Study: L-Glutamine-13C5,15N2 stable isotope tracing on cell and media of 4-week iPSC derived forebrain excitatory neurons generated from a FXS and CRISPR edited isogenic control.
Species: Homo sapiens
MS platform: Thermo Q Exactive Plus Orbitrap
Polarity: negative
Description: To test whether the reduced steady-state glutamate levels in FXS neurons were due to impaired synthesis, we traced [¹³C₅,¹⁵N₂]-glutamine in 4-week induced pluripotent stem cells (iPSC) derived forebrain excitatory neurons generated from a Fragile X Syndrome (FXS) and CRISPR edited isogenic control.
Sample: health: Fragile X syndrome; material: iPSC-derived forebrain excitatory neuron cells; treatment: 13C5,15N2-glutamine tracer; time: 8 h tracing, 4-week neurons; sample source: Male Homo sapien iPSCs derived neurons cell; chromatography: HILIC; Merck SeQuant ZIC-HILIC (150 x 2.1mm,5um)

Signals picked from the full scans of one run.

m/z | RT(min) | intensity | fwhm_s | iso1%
156.077 | 13.03 | 4.3e5 | 22 | -
391.180 | 13.03 | 2.6e5 | 26 | -
515.221 | 13.03 | 1.3e5 | 21 | 23
156.066 | 13.03 | 1.0e5 | 69 | -
135.030 | 13.05 | 1.4e5 | 7 | -
239.140 | 13.05 | 1.3e5 | 117 | -
695.441 | 13.05 | 1.2e5 | 13 | 34
521.328 | 13.07 | 5.7e5 | 13 | 20
178.059 | 13.07 | 3.6e5 | 33 | -
174.101 | 13.07 | 2.6e5 | 22 | -
308.155 | 13.07 | 1.6e5 | 20 | 7
258.082 | 13.07 | 1.6e5 | 26 | 5
179.124 | 13.07 | 1.5e5 | 23 | -
347.216 | 13.10 | 4.7e5 | 16 | 14
565.294 | 13.10 | 2.1e5 | 18 | -
94.003 | 13.19 | 2.3e5 | 7 | -
135.030 | 13.19 | 1.4e5 | 6 | -
118.003 | 13.19 | 1.3e5 | 7 | -
76.003 | 13.19 | 1.2e5 | 7 | -
104.024 | 13.19 | 1.1e5 | 10 | -
136.051 | 13.22 | 8.5e5 | 12 | -
107.024 | 13.22 | 5.8e5 | 7 | -
108.019 | 13.22 | 4.9e5 | 12 | -
117.020 | 13.22 | 2.1e5 | 6 | -
140.045 | 13.22 | 2.0e5 | 10 | -
147.030 | 13.22 | 1.7e5 | 6 | -
213.084 | 13.22 | 1.6e5 | 33 | -
162.030 | 13.22 | 1.1e5 | 19 | -
146.054 | 13.22 | 1.1e5 | 19 | -
185.046 | 13.22 | 1.1e5 | 10 | -
147.055 | 13.22 | 1.1e5 | 7 | -
211.073 | 13.22 | 1.0e5 | 19 | -
253.077 | 13.29 | 1.5e5 | 35 | -
235.079 | 13.31 | 3.5e5 | 39 | 6
301.051 | 13.31 | 1.5e5 | 42 | 4
154.946 | 13.34 | 6.5e5 | 246 | -
173.957 | 13.34 | 2.5e5 | 244 | 16
170.996 | 13.34 | 1.9e5 | 198 | -
136.051 | 13.36 | 6.5e5 | 12 | -
232.925 | 13.36 | 2.4e5 | 67 | -
174.954 | 13.36 | 1.7e5 | 117 | -
135.030 | 13.36 | 1.2e5 | 9 | -
112.936 | 13.41 | 5.9e5 | 12 | -
195.905 | 13.46 | 1.1e5 | 43 | -
131.035 | 13.48 | 9.8e5 | 6 | -
230.104 | 13.48 | 1.3e5 | 3 | -
135.030 | 13.48 | 1.2e5 | 7 | -
240.089 | 13.48 | 1.1e5 | 3 | -
237.871 | 13.58 | 1.1e5 | 93 | -
107.024 | 13.60 | 8.4e5 | 6 | -
108.019 | 13.60 | 7.0e5 | 6 | -
93.008 | 13.60 | 6.7e5 | 6 | -
186.078 | 13.60 | 6.6e5 | 6 | -
202.073 | 13.60 | 6.0e5 | 6 | -
146.035 | 13.60 | 4.9e5 | 6 | -
138.066 | 13.60 | 4.4e5 | 6 | -
190.073 | 13.60 | 4.0e5 | 6 | -
184.062 | 13.60 | 3.6e5 | 6 | -
150.030 | 13.60 | 3.5e5 | 6 | -
166.061 | 13.60 | 3.3e5 | 6 | -
228.089 | 13.60 | 2.8e5 | 3 | 3
205.073 | 13.60 | 2.7e5 | 6 | -
114.018 | 13.60 | 2.6e5 | 6 | -
200.094 | 13.60 | 2.5e5 | 6 | -
225.089 | 13.60 | 2.5e5 | 3 | 2
165.077 | 13.60 | 2.4e5 | 6 | -
135.030 | 13.60 | 2.2e5 | 6 | -
156.056 | 13.60 | 2.1e5 | 6 | -
191.093 | 13.60 | 2.1e5 | 6 | -
232.084 | 13.60 | 2.1e5 | 3 | -
159.030 | 13.60 | 2.1e5 | 6 | -
162.030 | 13.60 | 1.9e5 | 6 | -
164.082 | 13.60 | 1.9e5 | 6 | -
241.084 | 13.60 | 1.8e5 | 3 | -
226.073 | 13.60 | 1.8e5 | 3 | -
176.082 | 13.60 | 1.6e5 | 6 | -
230.105 | 13.60 | 1.6e5 | 3 | -
190.062 | 13.60 | 1.6e5 | 6 | -
243.100 | 13.60 | 1.6e5 | 3 | -
255.100 | 13.60 | 1.4e5 | 4 | -
229.084 | 13.60 | 1.4e5 | 3 | -
242.105 | 13.60 | 1.4e5 | 3 | -
207.088 | 13.60 | 1.4e5 | 6 | -
244.084 | 13.60 | 1.4e5 | 4 | -
126.030 | 13.60 | 1.4e5 | 6 | -
237.089 | 13.60 | 1.4e5 | 3 | 4
240.089 | 13.60 | 1.3e5 | 4 | -
149.054 | 13.60 | 1.3e5 | 4 | -
269.116 | 13.60 | 1.2e5 | 3 | -
227.105 | 13.60 | 1.2e5 | 4 | -
239.105 | 13.60 | 1.2e5 | 4 | -
230.068 | 13.60 | 1.1e5 | 4 | -
267.100 | 13.60 | 1.1e5 | 4 | -
251.105 | 13.60 | 1.1e5 | 4 | -
224.094 | 13.60 | 1.1e5 | 3 | -
131.035 | 13.68 | 7.0e5 | 7 | -
117.019 | 13.77 | 2.2e5 | 9 | -
117.020 | 13.89 | 4.0e5 | 6 | -
147.030 | 13.89 | 3.6e5 | 26 | -
119.060 | 13.89 | 3.5e5 | 26 | -
